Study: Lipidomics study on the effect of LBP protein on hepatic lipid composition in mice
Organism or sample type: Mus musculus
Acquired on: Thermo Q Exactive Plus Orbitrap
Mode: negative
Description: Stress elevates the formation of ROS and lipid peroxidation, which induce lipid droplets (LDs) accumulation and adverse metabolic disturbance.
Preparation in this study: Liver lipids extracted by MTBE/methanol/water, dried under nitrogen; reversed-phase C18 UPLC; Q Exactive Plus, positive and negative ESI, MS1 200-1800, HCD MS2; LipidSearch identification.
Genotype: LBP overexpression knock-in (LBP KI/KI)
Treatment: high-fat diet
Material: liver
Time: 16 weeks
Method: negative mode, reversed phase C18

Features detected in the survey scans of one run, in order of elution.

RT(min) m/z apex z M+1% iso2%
20.84 264.9327 6.7e4 - - -
20.84 740.7798 5.7e4 - - -
20.84 932.7686 4.9e4 - - -
20.84 297.2050 4.7e4 - - -
20.84 906.7677 4.1e4 - - -
20.84 365.9094 4.1e4 - - -
20.84 486.3488 4.1e4 - - -
20.84 217.8340 3.7e4 - - -
20.84 527.3920 3.5e4 - - -
20.87 410.8623 1.7e5 - - -
20.87 744.7802 1.1e5 - - -
20.87 478.8489 8.5e4 - - -
20.87 393.8912 8.5e4 - - -
20.87 808.7650 6.7e4 - - -
20.87 520.8319 6.6e4 - - -
20.87 519.8520 6.6e4 - - -
20.87 812.7677 6.3e4 - - -
20.87 215.0237 5.5e4 - - -
20.87 672.7927 5.1e4 - - -
20.87 754.8200 4.4e4 - - -
20.87 528.8665 3.6e4 - - -
20.87 425.8626 3.5e4 - - -
20.89 728.8070 1.3e5 - - -
20.89 786.7724 5.5e4 - - -
20.89 565.8488 4.7e4 - - -
20.89 493.6154 3.9e4 - - -
20.89 243.0858 3.9e4 - - -
20.91 540.8179 2.7e5 - - -
20.91 608.8056 1.6e5 - - -
20.91 676.7926 1.5e5 - - -
20.91 553.8265 6.9e4 - - -
20.91 513.8334 6.7e4 - - -
20.91 485.8390 6.4e4 - - -
20.91 324.9059 5.4e4 - - -
20.91 462.8006 5.0e4 - - -
20.91 649.8075 5.0e4 - - -
20.91 398.8840 4.4e4 - - -
20.91 538.8217 4.3e4 - - -
20.91 300.9179 4.1e4 - - -
20.91 822.8082 3.9e4 - - -
20.91 394.8728 3.5e4 - - -
20.93 396.8892 1.3e5 - - -
20.93 272.8335 8.2e4 - - -
20.93 628.8702 5.9e4 - - -
20.93 604.8071 5.4e4 - - -
20.93 621.8134 5.3e4 - - -
20.96 386.8568 7.2e4 - - -
20.96 870.7339 4.2e4 - - -
20.96 342.8750 3.8e4 - - -
20.98 215.8358 6.1e4 - - -
20.98 207.9168 4.3e4 - - -
20.98 215.0671 4.1e4 - - -
21.00 262.8047 9.4e4 - - -
21.00 404.8435 9.3e4 - - -
21.00 316.8724 8.9e4 - - -
21.00 439.8336 7.8e4 - - -
21.00 411.8786 6.4e4 - - -
21.00 581.8213 5.8e4 - - -
21.00 582.8057 5.1e4 - - -
21.00 377.8590 5.0e4 - - -
21.00 738.7628 4.4e4 - - -
21.00 521.7705 4.4e4 - - -
21.00 610.8058 4.0e4 - - -
21.00 325.9042 3.7e4 - - -
21.00 248.8853 3.7e4 - - -
21.00 217.1059 3.5e4 - - -
21.02 400.8450 8.7e4 - - -
21.02 417.8520 6.8e4 - - -
21.02 468.8320 6.3e4 - - -
21.02 307.8540 6.1e4 - - -
21.02 470.8353 4.6e4 - - -
21.02 509.8347 4.2e4 - - -
21.02 488.8045 3.7e4 - - -
21.02 517.7757 3.6e4 - - -
21.05 332.8578 8.4e4 - - -
21.05 536.8192 7.3e4 - - -
21.05 602.7888 7.0e4 - - -
21.05 443.8282 6.8e4 - - -
21.05 802.7491 4.5e4 - - -
21.05 218.8147 4.3e4 - - -
21.05 229.9354 4.0e4 - - -
21.07 790.7770 4.0e4 - - -
21.12 670.7751 5.3e4 - - -
21.12 373.8605 4.0e4 - - -
21.14 349.8644 1.5e5 - - -
21.14 340.8332 7.5e4 - - -
21.14 445.8462 7.5e4 - - -
21.14 534.8009 7.0e4 - - -
21.14 338.8570 5.3e4 - - -
21.14 364.7308 3.9e4 - - -
21.14 375.8413 3.6e4 - - -
21.16 491.6151 4.2e4 - - -
21.16 316.0343 3.6e4 - - -
21.19 214.9524 4.1e4 - - -
21.25 362.7341 1.4e5 - - -
21.25 352.7053 1.4e5 - - -
21.25 262.8047 1.2e5 - - -
21.25 354.7023 1.1e5 - - -
21.25 252.7760 1.1e5 - - -
21.25 254.7731 5.6e4 - - -
21.25 226.8091 4.3e4 - - -
21.25 274.7942 4.2e4 - - -
21.25 514.8144 3.5e4 - - -
21.37 289.9361 5.7e4 - - -
21.37 232.9206 4.9e4 - - -
21.37 534.8835 4.2e4 - - -
21.39 476.8563 3.9e4 - - -
21.41 205.0237 3.7e4 - - -
21.46 272.9573 4.6e4 - - -
21.48 215.0237 3.6e4 - - -
21.51 492.8304 3.6e4 - - -
21.51 317.9149 3.5e4 - - -
21.53 285.9067 4.2e4 - - -
21.55 438.8710 3.8e4 - - -
21.58 262.7670 1.5e5 - - -
21.58 260.7701 1.2e5 - - -
21.58 264.7647 9.7e4 - - -
21.58 352.7053 8.3e4 - - -
21.58 226.8083 7.1e4 - - -
21.58 225.8956 5.6e4 - - -
21.60 307.8539 2.4e5 - - -
21.60 262.8046 2.3e5 - - -
21.60 540.8177 2.1e5 - - -
21.60 221.0230 1.4e5 - - -
21.60 270.7991 1.2e5 - - -
21.60 272.7959 1.0e5 - - -
21.60 362.7340 9.2e4 - - -
21.60 252.7760 7.3e4 - - -
21.60 318.8891 6.9e4 - - -
21.60 264.8709 6.4e4 - - -
21.60 306.9063 5.6e4 - - -
21.60 389.8745 4.2e4 - - -
21.60 738.7630 3.8e4 - - -
21.60 457.8611 3.8e4 - - -
21.60 505.7986 3.7e4 - - -
21.62 718.7895 7.0e4 - - -
21.62 716.7731 4.2e4 - - -
21.62 402.6787 3.9e4 - - -
21.64 528.8662 3.6e4 - - -
21.67 666.7767 5.0e4 - - -
21.67 802.7505 3.6e4 - - -
21.69 466.8969 4.2e4 - - -
21.69 257.1013 3.8e4 - - -
21.69 215.1634 3.8e4 - - -
21.69 336.9395 3.7e4 - - -
21.71 660.7597 3.5e4 - - -
21.83 215.0635 4.0e4 - - -
21.85 290.9320 5.4e4 - - -
21.85 632.8140 4.1e4 - - -
21.85 758.7614 4.0e4 - - -
21.85 460.8801 4.0e4 - - -
21.85 513.3403 3.9e4 - - -
21.85 498.9127 3.5e4 - - -
21.90 217.1108 3.5e4 - - -
21.92 214.9516 4.4e4 - - -
21.92 734.7633 4.2e4 - - -
21.92 690.8406 4.0e4 - - -
21.92 327.2520 3.8e4 - - -
21.94 515.8933 4.0e4 - - -
21.99 217.1058 3.8e4 - - -
21.99 317.0797 3.6e4 - - -
21.99 330.8752 3.5e4 - - -
22.03 848.7480 4.4e4 - - -
22.03 690.7750 3.5e4 - - -
22.06 640.8369 4.1e4 - - -
22.08 301.5417 3.7e4 - - -
22.08 676.8032 3.5e4 - - -
22.12 768.7872 4.2e4 - - -
22.15 508.8132 4.1e4 - - -
22.15 255.8420 4.0e4 - - -
22.17 734.7651 3.9e4 - - -
22.21 534.8838 4.4e4 - - -
22.21 848.7461 3.7e4 - - -
22.24 438.8713 4.6e4 - - -
22.24 728.7469 4.4e4 - - -
22.26 660.7595 3.5e4 - - -
22.28 275.1482 4.0e4 - - -
22.28 215.0236 3.5e4 - - -
22.30 301.5396 4.0e4 - - -
22.30 508.8133 3.8e4 - - -
22.33 455.8613 4.3e4 - - -
22.37 796.7351 3.7e4 - - -
22.40 336.9394 3.8e4 - - -
22.42 213.0134 4.3e4 - - -
22.42 376.9016 3.8e4 - - -
22.44 674.8004 4.7e4 - - -
22.44 324.8480 3.9e4 - - -
22.46 501.8567 3.9e4 - - -
22.49 690.8382 3.6e4 - - -
22.49 243.1947 3.6e4 - - -
22.51 330.8753 3.8e4 - - -
22.58 215.0236 4.8e4 - - -
22.60 592.7738 3.5e4 - - -
22.62 510.8775 3.8e4 - - -
22.69 392.8932 4.3e4 - - -
22.69 215.0658 4.3e4 - - -
22.69 796.7306 4.0e4 - - -
22.69 336.8563 3.8e4 - - -
22.69 648.7856 3.5e4 - - -
22.71 387.8745 3.5e4 - - -
22.71 667.8121 3.5e4 - - -
22.73 463.8497 3.5e4 - - -
22.76 486.3489 4.0e4 - - -
22.78 214.9488 4.2e4 - - -
22.80 264.8709 4.1e4 - - -
22.80 219.0645 3.5e4 - - -
22.80 742.7875 3.5e4 - - -
22.83 606.8138 3.8e4 - - -
22.89 734.7639 5.0e4 - - -
22.92 268.7512 3.7e4 - - -
22.96 281.1739 3.7e4 - - -
22.99 475.8055 3.7e4 - - -
22.99 336.9393 3.5e4 - - -
23.01 660.7603 4.8e4 - - -
23.01 718.8513 3.8e4 - - -
23.08 349.8640 4.6e4 - - -
23.08 323.1843 3.7e4 - - -
23.10 215.0272 3.6e4 - - -
23.12 656.8206 4.8e4 - - -
23.12 330.8753 4.2e4 - - -
23.14 253.1063 3.6e4 - - -
23.26 588.6874 3.7e4 - - -
23.26 848.7440 3.6e4 - - -
23.37 336.8560 7.1e4 - - -
23.37 466.8131 4.5e4 - - -
23.37 318.8891 3.9e4 - - -
23.37 505.7986 3.8e4 - - -
23.37 258.9496 3.7e4 - - -
23.39 520.8279 3.9e4 - - -
23.39 411.8784 3.7e4 - - -
23.39 214.9488 3.6e4 - - -
23.46 754.8216 4.6e4 - - -
23.52 215.1634 3.7e4 - - -
23.55 498.9123 3.6e4 - - -
23.62 301.5447 3.8e4 - - -
23.66 786.7758 4.7e4 - - -
23.73 387.8744 3.6e4 - - -
23.89 470.8692 5.0e4 - - -
